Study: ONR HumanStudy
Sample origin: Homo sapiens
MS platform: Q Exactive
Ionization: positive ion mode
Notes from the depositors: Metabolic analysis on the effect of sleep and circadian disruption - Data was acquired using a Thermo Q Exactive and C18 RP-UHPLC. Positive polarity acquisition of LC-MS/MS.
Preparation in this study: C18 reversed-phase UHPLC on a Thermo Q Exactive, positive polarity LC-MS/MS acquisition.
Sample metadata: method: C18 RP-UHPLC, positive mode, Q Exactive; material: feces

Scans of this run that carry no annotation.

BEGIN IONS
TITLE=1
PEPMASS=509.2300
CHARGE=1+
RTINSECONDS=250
125.0965 100
107.0858 46
447.3550 38
109.1017 38
135.0813 38
393.3863 35
143.1080 35
163.1120 35
71.0496 33
59.0500 33
153.0923 33
149.0974 32
83.0497 30
99.0446 29
141.9646 29
END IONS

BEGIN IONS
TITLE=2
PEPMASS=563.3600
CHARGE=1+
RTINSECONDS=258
563.3586 100
125.0968 18
227.1297 15
81.0705 14
371.1533 12
95.0861 12
189.1136 12
59.0497 10
228.1333 9
99.0446 9
83.0493 9
147.9799 8
447.2743 8
442.1439 7
89.0603 7
55.0551 7
139.0755 7
89.9640 7
71.0498 6
67.0552 6
END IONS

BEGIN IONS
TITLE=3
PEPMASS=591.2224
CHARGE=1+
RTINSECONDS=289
137.0598 100
247.0596 35
205.0495 27
203.1067 27
189.0937 24
175.0752 19
151.0753 15
227.1272 12
138.0632 9
125.0962 8
163.0752 7
189.1146 6
161.0598 6
201.0544 6
97.1010 6
171.0804 5
245.1375 4
95.0855 4
248.0627 4
327.1641 4
447.3560 4
206.0564 3
133.0665 3
160.0536 3
204.1133 3
139.0771 3
157.0667 3
191.1090 3
145.0667 3
176.0812 3
174.0700 3
201.0943 3
107.0865 3
213.1151 2
159.0821 2
123.0819 2
END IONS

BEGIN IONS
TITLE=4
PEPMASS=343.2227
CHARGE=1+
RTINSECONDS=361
343.2222 100
107.9668 48
90.9775 25
89.0605 23
327.2049 11
105.0344 10
132.0452 7
299.1972 6
133.0876 6
80.9483 6
329.7538 6
190.7831 5
END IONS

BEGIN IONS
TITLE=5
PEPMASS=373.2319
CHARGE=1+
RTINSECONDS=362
90.9766 100
327.2264 93
373.2359 24
328.2296 23
327.1922 8
150.0931 5
89.0602 4
158.9644 3
57.0705 3
274.8815 3
END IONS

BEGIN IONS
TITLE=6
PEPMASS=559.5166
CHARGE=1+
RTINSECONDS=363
559.5173 100
90.9775 8
277.1430 6
158.9657 5
303.1951 4
333.7139 4
64.0749 4
81.0707 3
132.0215 3
END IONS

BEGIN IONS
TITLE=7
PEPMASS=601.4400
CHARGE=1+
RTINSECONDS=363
317.1711 100
318.1797 26
319.1898 9
90.9771 6
89.0603 5
520.3164 5
78.9192 5
435.8379 5
224.9851 4
91.0916 4
62.0924 4
END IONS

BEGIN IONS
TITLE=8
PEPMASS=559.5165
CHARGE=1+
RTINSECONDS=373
559.5155 100
90.9770 9
255.0607 7
199.8996 5
257.1493 5
122.8891 5
103.1273 5
216.0952 4
437.1610 4
125.0777 4
164.9957 4
END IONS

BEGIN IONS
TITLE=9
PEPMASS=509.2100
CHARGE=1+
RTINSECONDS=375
327.2263 100
90.9767 75
373.2326 70
328.2355 28
374.2411 21
89.0601 10
62.9824 6
465.2440 5
143.8442 5
66.9245 5
71.0861 5
56.0687 4
END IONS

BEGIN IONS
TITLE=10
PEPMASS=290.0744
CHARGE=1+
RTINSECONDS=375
267.0585 100
269.0611 28
265.0464 25
268.0625 8
85.0654 8
222.0029 8
166.9715 7
112.9972 6
271.2068 6
123.9650 5
125.9980 5
137.8267 5
207.9508 5
END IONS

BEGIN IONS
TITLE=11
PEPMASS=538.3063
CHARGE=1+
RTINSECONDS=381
497.2791 100
498.2826 37
282.2773 17
441.2169 16
90.9774 10
442.2285 8
281.2986 8
283.2871 4
89.0603 4
158.9654 4
299.3087 3
499.2959 3
386.2166 2
END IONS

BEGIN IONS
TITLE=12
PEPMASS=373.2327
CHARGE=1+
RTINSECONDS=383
90.9766 100
327.2264 98
373.2353 23
328.2293 22
329.2461 3
327.8500 3
269.9363 2
END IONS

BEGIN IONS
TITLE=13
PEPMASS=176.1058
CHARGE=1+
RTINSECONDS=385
135.0792 100
134.0714 78
176.1078 53
88.0214 50
107.9670 40
82.0532 29
119.0507 24
95.0612 21
90.9774 10
94.0532 10
108.0691 6
161.0842 6
136.0856 5
93.0456 4
149.0254 4
72.0461 4
50.9799 4
END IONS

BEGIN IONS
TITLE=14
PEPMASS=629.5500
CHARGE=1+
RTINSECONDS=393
264.2684 100
90.9774 18
282.2824 8
158.9655 8
252.2704 7
553.8036 4
317.7020 4
222.0099 4
240.9774 4
319.1874 4
178.9959 4
91.0580 4
195.1127 4
113.9751 4
250.8259 4
236.7419 3
50.0136 3
END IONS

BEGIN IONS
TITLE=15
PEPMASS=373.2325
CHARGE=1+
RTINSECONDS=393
90.9765 100
327.2265 97
328.2293 16
327.1921 6
238.9517 3
178.9051 2
END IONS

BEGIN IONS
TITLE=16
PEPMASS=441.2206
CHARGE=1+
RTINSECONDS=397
327.2260 100
90.9765 90
373.2318 86
374.2412 19
328.2352 9
158.9657 7
170.9656 6
121.0655 5
271.1582 5
59.0611 4
73.0292 4
71.0864 4
65.9847 4
117.9353 4
62.9826 4
END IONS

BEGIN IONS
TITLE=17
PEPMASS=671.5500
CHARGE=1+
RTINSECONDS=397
331.2237 100
332.2301 24
90.9772 11
73.0290 10
343.2247 10
END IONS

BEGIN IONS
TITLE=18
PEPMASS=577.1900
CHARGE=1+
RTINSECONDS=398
327.2261 100
373.2321 85
90.9766 70
374.2424 28
328.2351 11
235.8988 7
62.9825 6
75.9816 6
111.0259 6
53.9332 5
END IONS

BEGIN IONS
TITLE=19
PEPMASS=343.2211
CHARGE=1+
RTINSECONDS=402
343.2218 100
90.9775 24
89.0606 16
107.9677 16
299.1994 15
177.1129 4
163.0766 4
133.0871 4
134.9765 3
END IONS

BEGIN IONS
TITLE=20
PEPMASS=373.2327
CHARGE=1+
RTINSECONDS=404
90.9766 100
327.2264 96
373.2346 25
328.2311 23
170.9659 2
62.9825 2
154.9709 2
237.8661 2
262.2046 2
329.2478 2
END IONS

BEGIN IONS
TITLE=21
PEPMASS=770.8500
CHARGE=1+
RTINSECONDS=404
226.9514 100
90.9765 89
158.9641 82
362.9325 10
294.9418 9
411.8947 6
424.8727 5
531.2697 5
123.9453 5
449.3482 5
226.0063 5
65.9332 4
END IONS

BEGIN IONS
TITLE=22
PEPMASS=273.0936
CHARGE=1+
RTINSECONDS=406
273.0938 100
150.1024 7
232.1581 3
233.0792 2
118.9727 2
88.0763 1
203.1456 1
90.9773 1
140.0778 1
205.0464 1
79.9301 1
END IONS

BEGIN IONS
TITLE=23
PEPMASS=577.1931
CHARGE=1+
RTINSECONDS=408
327.2265 100
373.2321 94
90.9765 71
374.2417 23
328.2355 21
508.5134 7
496.4091 7
418.7318 7
441.2281 6
123.9847 5
95.9706 5
END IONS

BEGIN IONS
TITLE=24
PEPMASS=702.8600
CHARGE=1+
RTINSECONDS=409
226.9512 100
158.9640 93
90.9765 86
294.9378 17
362.9323 11
280.1938 6
226.9306 5
227.9592 3
86.0621 2
91.0578 2
END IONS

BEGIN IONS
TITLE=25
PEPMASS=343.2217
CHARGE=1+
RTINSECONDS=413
343.2213 100
299.2001 20
90.9774 17
107.9677 14
89.0606 13
299.1653 6
301.1447 6
133.0871 5
173.8664 3
END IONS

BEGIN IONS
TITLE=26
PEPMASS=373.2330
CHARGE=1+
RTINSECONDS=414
327.2262 100
90.9765 96
328.2298 28
373.2346 24
158.9650 3
329.2451 2
62.9826 2
110.0495 2
END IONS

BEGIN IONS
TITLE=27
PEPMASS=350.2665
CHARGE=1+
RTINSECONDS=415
350.2660 100
304.2599 82
305.2676 19
311.1286 7
311.1985 6
90.9768 5
147.0049 5
84.0887 5
182.8904 5
265.1252 5
63.9557 4
END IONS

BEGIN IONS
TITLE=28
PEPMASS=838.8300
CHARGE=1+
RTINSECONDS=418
226.9511 100
158.9640 66
90.9766 66
362.9282 15
294.9400 10
203.7630 5
207.2571 5
289.2980 5
73.0289 5
278.2466 5
81.9368 4
END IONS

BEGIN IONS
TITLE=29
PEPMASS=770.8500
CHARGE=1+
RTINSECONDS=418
226.9512 100
90.9766 69
158.9639 66
294.9389 21
362.9342 12
226.9312 6
227.9579 5
431.2816 4
210.8016 3
77.9743 3
141.0369 3
END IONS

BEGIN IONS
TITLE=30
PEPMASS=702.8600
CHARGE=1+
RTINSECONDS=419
226.9512 100
90.9766 98
158.9640 80
294.9384 18
280.1951 11
362.9318 9
226.9312 5
373.2358 3
227.9578 2
295.2789 2
END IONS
